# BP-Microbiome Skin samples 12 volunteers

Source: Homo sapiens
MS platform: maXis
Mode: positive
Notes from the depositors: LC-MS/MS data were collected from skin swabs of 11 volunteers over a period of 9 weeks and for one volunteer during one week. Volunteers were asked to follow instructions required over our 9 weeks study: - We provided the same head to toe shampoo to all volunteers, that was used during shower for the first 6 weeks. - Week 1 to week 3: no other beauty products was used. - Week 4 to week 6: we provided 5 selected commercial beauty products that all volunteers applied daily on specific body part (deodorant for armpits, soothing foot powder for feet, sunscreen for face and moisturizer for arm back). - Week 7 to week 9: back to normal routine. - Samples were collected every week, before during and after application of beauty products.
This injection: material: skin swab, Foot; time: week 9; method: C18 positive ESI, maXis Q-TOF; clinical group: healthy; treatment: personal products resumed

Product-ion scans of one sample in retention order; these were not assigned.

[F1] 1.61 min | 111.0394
82.996 : 40
87.002 : 100
88.019 : 48
97.025 : 51
99.013 : 49
100.026 : 57
100.076 : 7
100.097 : 10
100.117 : 24
100.927 : 25

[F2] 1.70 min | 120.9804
79.017 : 96
84.962 : 66
88.026 : 100
102.968 : 30

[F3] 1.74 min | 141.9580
81.078 : 82
97.029 : 70
97.068 : 100
100.931 : 59
102.014 : 82
106.963 : 59
108.129 : 8
110.960 : 41
123.078 : 71
125.100 : 82

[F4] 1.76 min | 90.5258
79.017 : 100
88.020 : 36

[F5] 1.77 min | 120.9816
84.959 : 51
90.527 : 54
99.531 : 100

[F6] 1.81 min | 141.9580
82.026 : 94
87.954 : 44
95.086 : 54
100.072 : 40
107.088 : 46
113.096 : 96
124.084 : 38
125.096 : 100

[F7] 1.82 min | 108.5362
86.003 : 62
87.002 : 64
88.512 : 51
89.504 : 53
91.340 : 35
94.943 : 48
98.511 : 100

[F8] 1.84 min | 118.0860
99.040 : 11
118.087 : 100

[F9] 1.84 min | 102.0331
88.023 : 100
91.025 : 60
97.025 : 70
97.042 : 14

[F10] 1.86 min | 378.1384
140.048 : 36
140.147 : 43
171.066 : 28
177.072 : 8
181.051 : 33
182.053 : 37
182.104 : 40
199.058 : 100
212.055 : 22
240.103 : 31
265.990 : 18
311.848 : 25
335.211 : 34

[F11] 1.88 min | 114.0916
96.960 : 23
114.090 : 100

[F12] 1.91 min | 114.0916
96.077 : 26
114.094 : 100

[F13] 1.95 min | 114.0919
97.536 : 3
114.091 : 100

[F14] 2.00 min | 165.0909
83.869 : 5
130.968 : 45
131.066 : 53
131.083 : 56
137.106 : 56
142.047 : 13
147.074 : 53
148.980 : 30
162.001 : 35
165.091 : 100

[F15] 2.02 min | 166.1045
97.005 : 57
121.027 : 64
131.066 : 100
143.995 : 43
145.912 : 14
148.972 : 39
149.986 : 62
154.966 : 35
155.053 : 52
163.012 : 30

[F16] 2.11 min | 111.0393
88.021 : 85
97.027 : 100
99.013 : 87
100.050 : 39

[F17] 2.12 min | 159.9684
98.105 : 50
111.987 : 48
113.969 : 41
139.815 : 45
141.955 : 33
155.043 : 27
159.967 : 100

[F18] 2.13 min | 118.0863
95.919 : 12
118.087 : 100

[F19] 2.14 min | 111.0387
79.107 : 18
87.004 : 37
88.022 : 38
96.009 : 47
97.031 : 35
99.014 : 100
102.032 : 44

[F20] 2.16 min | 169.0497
93.033 : 34
101.024 : 38
111.044 : 31
113.960 : 26
116.049 : 27
126.031 : 38
127.038 : 30
131.928 : 27
133.086 : 34
141.053 : 30
151.091 : 27
169.047 : 100

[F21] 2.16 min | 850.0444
236.953 : 33
245.945 : 39
254.980 : 31
431.088 : 32
437.011 : 31
451.943 : 28
543.986 : 29
546.079 : 29
566.077 : 30
675.998 : 36
716.020 : 43
770.086 : 34
807.999 : 100
850.038 : 47

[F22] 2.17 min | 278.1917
117.069 : 48
149.023 : 48
171.141 : 51
191.087 : 46
203.086 : 48
205.091 : 30
219.110 : 41
221.050 : 34
225.199 : 72
233.128 : 33
233.183 : 39
268.072 : 82
276.318 : 29
278.191 : 100

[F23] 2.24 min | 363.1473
105.038 : 21
159.079 : 24
167.070 : 17
181.048 : 39
182.051 : 17
185.010 : 22
185.083 : 100
208.088 : 21
222.976 : 19
229.169 : 19
283.093 : 20
333.096 : 18
335.889 : 17
341.210 : 17

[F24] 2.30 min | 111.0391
87.004 : 100
88.022 : 66
99.014 : 66
100.032 : 53
105.015 : 67
108.953 : 40

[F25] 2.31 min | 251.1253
100.931 : 16
164.103 : 7
169.018 : 28
179.781 : 20
207.071 : 20
217.109 : 47
228.964 : 22
232.107 : 27
233.150 : 32
235.124 : 28
238.074 : 8
251.128 : 100

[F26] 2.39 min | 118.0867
78.632 : 2
79.698 : 25
94.761 : 20
99.042 : 15
118.088 : 100

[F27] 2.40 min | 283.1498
99.042 : 89
111.078 : 69
123.076 : 92
133.091 : 51
139.111 : 61
153.093 : 75
155.063 : 59
167.116 : 73
192.979 : 100
202.107 : 58
247.087 : 69
265.111 : 83
265.139 : 76
267.159 : 73

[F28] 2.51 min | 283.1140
97.068 : 58
146.181 : 55
167.070 : 61
169.088 : 52
223.083 : 46
248.028 : 59
254.041 : 55
261.047 : 59
265.119 : 49
265.145 : 46
267.081 : 43
278.022 : 52
281.142 : 58
283.117 : 100

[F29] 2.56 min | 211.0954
113.102 : 48
129.069 : 45
149.061 : 100
149.132 : 34
150.059 : 40
151.093 : 43
170.118 : 35
175.094 : 65
181.052 : 49
186.995 : 47
193.081 : 35
193.142 : 39
195.125 : 85
206.931 : 59

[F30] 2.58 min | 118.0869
98.955 : 20
118.087 : 100

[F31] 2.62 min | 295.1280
84.044 : 26
108.073 : 25
123.047 : 18
133.047 : 27
139.039 : 18
147.122 : 25
173.095 : 18
176.071 : 20
237.118 : 19
275.044 : 33
277.130 : 19
277.181 : 22
293.169 : 31
295.129 : 100

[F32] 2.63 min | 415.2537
89.057 : 56
133.090 : 37
135.093 : 36
143.104 : 40
167.075 : 37
177.115 : 49
217.124 : 37
250.071 : 52
279.094 : 42
298.170 : 42
351.066 : 38
394.094 : 40
398.014 : 45
415.247 : 100

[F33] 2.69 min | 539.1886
127.047 : 22
128.088 : 18
138.067 : 22
175.070 : 25
181.051 : 32
207.102 : 18
225.151 : 18
269.119 : 19
277.135 : 19
295.150 : 17
297.165 : 23
343.926 : 23
500.008 : 26
539.187 : 100

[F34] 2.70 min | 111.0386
99.011 : 97
106.012 : 90
111.040 : 100

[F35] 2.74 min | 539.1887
89.943 : 56
133.973 : 54
159.079 : 47
180.103 : 51
181.049 : 100
193.092 : 48
286.940 : 48
295.075 : 48
357.138 : 50
498.471 : 64
501.151 : 47
536.262 : 68
537.165 : 50
539.184 : 68

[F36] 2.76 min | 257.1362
111.082 : 17
119.089 : 24
141.094 : 23
177.096 : 16
179.139 : 17
180.098 : 11
221.113 : 16
221.150 : 13
223.133 : 11
239.032 : 16
239.130 : 15
239.153 : 16
241.182 : 15
257.138 : 100

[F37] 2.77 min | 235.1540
81.067 : 26
95.084 : 27
125.095 : 65
126.096 : 32
143.107 : 61
151.076 : 35
169.953 : 26
173.077 : 32
189.094 : 32
199.133 : 23
211.963 : 39
217.102 : 39
217.147 : 100
218.146 : 25

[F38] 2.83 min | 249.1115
131.082 : 29
133.107 : 58
170.056 : 24
175.073 : 37
187.085 : 41
189.124 : 56
191.087 : 40
203.074 : 30
204.078 : 44
217.084 : 41
218.090 : 41
223.077 : 27
232.112 : 37
249.115 : 100

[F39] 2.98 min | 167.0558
84.959 : 11
111.046 : 17
120.979 : 13
130.955 : 14
131.071 : 21
132.985 : 8
139.987 : 17
144.958 : 15
145.034 : 15
149.046 : 34
149.945 : 15
151.021 : 26
151.097 : 27
167.055 : 100

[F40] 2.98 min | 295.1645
89.057 : 38
97.038 : 30
167.068 : 31
179.110 : 32
210.994 : 41
211.071 : 31
225.100 : 35
249.126 : 31
256.264 : 37
261.191 : 33
262.021 : 36
272.203 : 40
293.166 : 31
295.164 : 100

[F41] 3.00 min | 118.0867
97.658 : 18
118.085 : 100

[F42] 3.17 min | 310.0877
97.027 : 43
107.085 : 41
131.087 : 42
143.004 : 44
189.121 : 41
211.078 : 50
253.145 : 45
263.104 : 100
291.121 : 71
292.135 : 49
293.135 : 46
308.113 : 44
308.155 : 41
310.085 : 70

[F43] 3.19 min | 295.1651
87.046 : 54
93.069 : 35
99.042 : 47
111.084 : 40
113.098 : 44
139.052 : 100
139.117 : 48
177.059 : 39
193.018 : 36
218.067 : 45
219.078 : 62
253.086 : 39
279.144 : 33
295.167 : 96

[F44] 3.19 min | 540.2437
133.065 : 34
163.074 : 42
177.088 : 44
181.049 : 74
181.089 : 29
182.056 : 29
183.050 : 32
211.095 : 33
221.119 : 44
309.105 : 41
313.141 : 44
331.153 : 100
343.162 : 32
351.129 : 36

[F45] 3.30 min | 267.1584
101.054 : 28
115.036 : 32
125.060 : 29
125.078 : 31
161.089 : 34
191.114 : 31
209.119 : 57
211.072 : 24
231.126 : 27
244.886 : 25
246.063 : 24
251.125 : 27
251.192 : 27
267.155 : 100

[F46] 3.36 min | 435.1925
151.967 : 28
157.077 : 29
165.054 : 32
167.068 : 53
168.071 : 59
181.049 : 100
187.079 : 29
191.070 : 28
218.084 : 29
219.094 : 30
263.094 : 38
387.140 : 30
399.143 : 48
435.189 : 39

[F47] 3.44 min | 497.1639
125.062 : 66
133.068 : 60
139.047 : 52
151.042 : 100
167.034 : 78
185.080 : 84
205.239 : 74
220.085 : 59
294.133 : 53
298.149 : 96
315.181 : 53
329.218 : 54
406.178 : 53
495.237 : 59

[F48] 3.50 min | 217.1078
105.042 : 30
113.062 : 50
119.054 : 22
125.093 : 37
165.092 : 36
181.086 : 28
183.137 : 45
193.034 : 43
194.069 : 28
199.102 : 33
199.144 : 29
201.110 : 100
202.152 : 45
204.064 : 24

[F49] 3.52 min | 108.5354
87.003 : 65
89.549 : 9
90.948 : 41
97.515 : 100
98.512 : 53

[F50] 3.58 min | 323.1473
93.070 : 17
99.048 : 16
118.093 : 16
128.115 : 14
152.043 : 14
165.092 : 13
175.107 : 14
179.107 : 14
205.165 : 18
207.134 : 16
295.847 : 14
306.128 : 16
321.170 : 16
323.147 : 100

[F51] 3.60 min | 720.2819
137.057 : 16
156.075 : 15
181.050 : 100
182.053 : 14
223.142 : 15
241.167 : 17
249.138 : 19
301.105 : 13
343.104 : 16
344.104 : 24
386.104 : 15
465.238 : 13
673.232 : 18
674.243 : 16

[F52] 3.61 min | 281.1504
105.032 : 77
107.052 : 100
135.072 : 51
161.094 : 49
167.145 : 78
187.115 : 51
189.083 : 62
240.235 : 59
241.003 : 80
245.125 : 75
247.162 : 68
264.214 : 59
265.109 : 77
265.140 : 80

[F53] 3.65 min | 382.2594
137.062 : 19
151.079 : 22
180.133 : 18
181.049 : 36
213.096 : 18
226.885 : 17
265.100 : 16
292.213 : 17
293.173 : 17
345.166 : 20
363.053 : 19
364.259 : 16
380.240 : 17
382.258 : 100

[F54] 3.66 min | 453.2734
125.100 : 32
213.131 : 37
229.109 : 26
266.030 : 29
309.084 : 32
309.179 : 28
379.121 : 24
382.235 : 28
392.226 : 23
398.217 : 25
436.289 : 30
451.153 : 30
451.231 : 25
451.263 : 100

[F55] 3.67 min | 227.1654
80.949 : 44
95.047 : 100
99.044 : 56
109.063 : 53
127.078 : 44
149.062 : 59
151.115 : 50
153.090 : 69
191.147 : 44
210.160 : 56
211.058 : 45
211.127 : 56
211.173 : 59
217.111 : 56

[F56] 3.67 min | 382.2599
95.047 : 38
125.091 : 50
141.092 : 37
154.099 : 39
158.083 : 41
177.128 : 37
197.197 : 41
290.215 : 55
308.222 : 38
340.066 : 47
345.247 : 43
349.214 : 48
380.237 : 59
382.257 : 100

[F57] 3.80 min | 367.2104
101.059 : 58
138.100 : 73
139.921 : 66
140.069 : 62
147.033 : 69
173.103 : 74
181.052 : 60
183.101 : 67
199.128 : 61
249.141 : 73
349.192 : 62
357.108 : 72
365.139 : 100
365.210 : 69

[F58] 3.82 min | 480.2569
107.053 : 100
155.098 : 41
171.106 : 45
177.109 : 45
190.129 : 55
218.058 : 38
263.123 : 37
278.082 : 37
283.168 : 98
283.207 : 40
313.191 : 42
317.073 : 49
413.249 : 43
441.152 : 42

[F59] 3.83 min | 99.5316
81.401 : 19
82.522 : 5
88.023 : 51
92.525 : 5
97.027 : 100
99.533 : 71

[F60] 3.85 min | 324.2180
105.070 : 23
107.085 : 25
117.090 : 17
133.100 : 15
139.073 : 16
163.116 : 19
174.056 : 24
186.059 : 20
215.182 : 16
232.076 : 20
268.004 : 17
273.185 : 20
307.213 : 24
324.216 : 100

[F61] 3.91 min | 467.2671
139.050 : 62
140.071 : 40
151.074 : 46
157.125 : 47
157.159 : 47
190.123 : 38
213.122 : 38
241.102 : 40
289.048 : 47
413.212 : 38
431.235 : 39
449.272 : 43
465.221 : 59
467.268 : 100

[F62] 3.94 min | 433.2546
95.059 : 63
107.087 : 65
111.087 : 69
165.059 : 74
165.126 : 60
173.058 : 100
177.077 : 61
263.203 : 66
328.170 : 74
350.162 : 57
377.215 : 68
379.167 : 62
385.125 : 58
399.195 : 60

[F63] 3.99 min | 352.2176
99.044 : 100
115.115 : 80
127.073 : 64
151.101 : 67
167.145 : 64
191.106 : 80
205.122 : 61
229.163 : 54
288.998 : 71
297.076 : 52
299.163 : 52
307.218 : 57
337.088 : 80
352.216 : 62

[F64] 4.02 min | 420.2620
106.972 : 53
127.074 : 52
147.117 : 49
193.120 : 49
217.143 : 100
230.154 : 49
243.120 : 57
292.166 : 54
360.079 : 53
361.256 : 55
381.230 : 48
383.147 : 59
385.224 : 55
411.138 : 54

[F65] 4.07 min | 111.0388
88.025 : 100
88.099 : 35
89.968 : 54

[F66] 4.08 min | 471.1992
152.085 : 41
162.067 : 34
174.072 : 35
181.012 : 41
222.154 : 34
236.080 : 34
238.124 : 43
261.108 : 34
262.024 : 34
309.150 : 100
309.196 : 36
310.150 : 59
453.263 : 37
455.254 : 59

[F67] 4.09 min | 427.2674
107.089 : 15
127.071 : 12
165.092 : 13
191.073 : 13
201.170 : 12
210.097 : 13
249.160 : 12
253.139 : 13
327.148 : 13
347.704 : 12
393.219 : 13
413.259 : 14
425.209 : 13
427.268 : 100

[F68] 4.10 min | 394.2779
119.091 : 43
125.097 : 100
133.063 : 54
148.122 : 48
155.106 : 43
197.133 : 43
209.156 : 50
326.160 : 44
333.307 : 50
341.097 : 45
343.215 : 44
347.237 : 70
357.202 : 53
359.245 : 62

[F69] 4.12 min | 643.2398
130.912 : 49
151.037 : 47
165.092 : 48
181.048 : 70
191.069 : 45
225.081 : 48
233.058 : 42
235.100 : 44
249.091 : 44
263.105 : 47
279.164 : 51
335.219 : 41
417.152 : 100
447.248 : 42

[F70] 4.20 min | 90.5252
88.025 : 100

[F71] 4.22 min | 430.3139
105.066 : 47
123.081 : 49
227.091 : 47
233.146 : 47
237.155 : 57
243.116 : 100
245.138 : 57
265.187 : 63
273.210 : 49
395.284 : 53
396.216 : 50
413.188 : 58
413.216 : 55
414.263 : 54

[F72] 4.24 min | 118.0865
115.032 : 25
118.086 : 100

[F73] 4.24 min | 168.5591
105.033 : 91
106.869 : 26
144.919 : 72
149.062 : 100
150.098 : 71
151.093 : 38
151.152 : 83
166.054 : 74

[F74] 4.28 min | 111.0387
87.005 : 100
88.019 : 100
97.026 : 80
108.019 : 90

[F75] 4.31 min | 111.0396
87.006 : 84
88.023 : 48
97.030 : 58
99.011 : 100

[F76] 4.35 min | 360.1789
85.068 : 36
95.088 : 45
105.034 : 38
123.083 : 33
131.046 : 38
139.113 : 49
149.101 : 35
163.075 : 100
171.105 : 34
286.230 : 37
309.158 : 34
313.215 : 34
325.197 : 33
345.232 : 43

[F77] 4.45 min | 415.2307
97.099 : 35
107.085 : 37
125.013 : 37
133.102 : 40
135.077 : 32
140.064 : 39
221.080 : 34
227.126 : 34
361.249 : 47
363.254 : 40
364.259 : 38
379.244 : 37
413.265 : 58
415.227 : 100

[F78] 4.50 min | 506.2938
100.046 : 27
108.050 : 31
124.082 : 27
125.093 : 43
192.091 : 27
227.163 : 25
231.171 : 27
245.138 : 57
267.110 : 26
391.203 : 26
453.251 : 27
471.258 : 100
471.291 : 51
472.262 : 26

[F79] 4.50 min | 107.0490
107.050 : 100

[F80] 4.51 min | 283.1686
107.051 : 100
115.073 : 19
121.064 : 19
124.042 : 24
133.066 : 17
147.083 : 18
148.086 : 15
175.115 : 20
201.045 : 20
223.129 : 22
264.149 : 24
265.061 : 17
265.132 : 22
273.133 : 27

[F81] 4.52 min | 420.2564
101.056 : 45
107.071 : 47
109.098 : 47
113.068 : 52
125.033 : 53
203.074 : 53
231.054 : 54
309.210 : 50
330.106 : 52
351.257 : 54
383.203 : 45
385.221 : 100
387.240 : 71
400.183 : 58

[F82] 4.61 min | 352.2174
133.104 : 69
167.113 : 66
173.098 : 65
205.151 : 54
225.124 : 73
250.949 : 57
257.153 : 84
270.180 : 89
282.833 : 52
315.164 : 58
315.229 : 78
325.227 : 100
335.148 : 63
352.214 : 52

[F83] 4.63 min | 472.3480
89.057 : 100
102.907 : 57
129.125 : 53
133.093 : 55
151.076 : 68
227.154 : 55
247.140 : 48
261.140 : 51
269.132 : 51
319.150 : 53
327.205 : 53
455.319 : 84
456.327 : 69
472.350 : 62

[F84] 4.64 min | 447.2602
101.058 : 46
109.100 : 49
123.045 : 51
139.050 : 55
139.112 : 56
167.111 : 48
245.140 : 100
259.149 : 55
273.181 : 57
319.076 : 48
401.170 : 61
403.103 : 49
411.271 : 47
429.247 : 50

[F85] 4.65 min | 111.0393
79.020 : 69
96.007 : 100
97.005 : 69
97.031 : 43
100.010 : 77

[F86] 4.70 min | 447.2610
95.086 : 52
105.036 : 60
125.098 : 50
135.084 : 56
203.140 : 52
275.123 : 63
318.132 : 57
333.154 : 53
363.269 : 63
373.199 : 62
386.237 : 64
395.246 : 94
429.255 : 100
430.000 : 51

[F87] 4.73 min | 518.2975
123.114 : 95
137.062 : 88
153.055 : 86
179.102 : 83
191.111 : 95
192.077 : 80
205.159 : 89
262.214 : 86
321.103 : 82
427.246 : 86
481.277 : 83
498.276 : 100
507.486 : 83
507.527 : 89

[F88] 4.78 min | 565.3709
105.068 : 73
125.096 : 60
157.087 : 80
177.112 : 65
189.093 : 68
209.119 : 70
275.123 : 58
283.157 : 62
371.147 : 58
434.393 : 57
459.288 : 61
487.288 : 61
547.321 : 60
563.355 : 100

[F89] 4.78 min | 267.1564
80.946 : 54
136.126 : 39
141.092 : 54
167.142 : 62
203.142 : 55
209.116 : 44
210.118 : 52
222.184 : 39
231.132 : 35
249.110 : 55
249.147 : 36
251.198 : 46
251.976 : 41
267.157 : 100

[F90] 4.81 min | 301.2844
103.030 : 21
113.062 : 14
144.040 : 17
148.994 : 17
168.110 : 13
183.171 : 12
240.234 : 100
241.238 : 15
265.145 : 19
265.172 : 14
266.247 : 36
267.201 : 17
269.031 : 19
283.150 : 16

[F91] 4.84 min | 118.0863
117.034 : 2
118.087 : 100
118.123 : 5
118.328 : 7
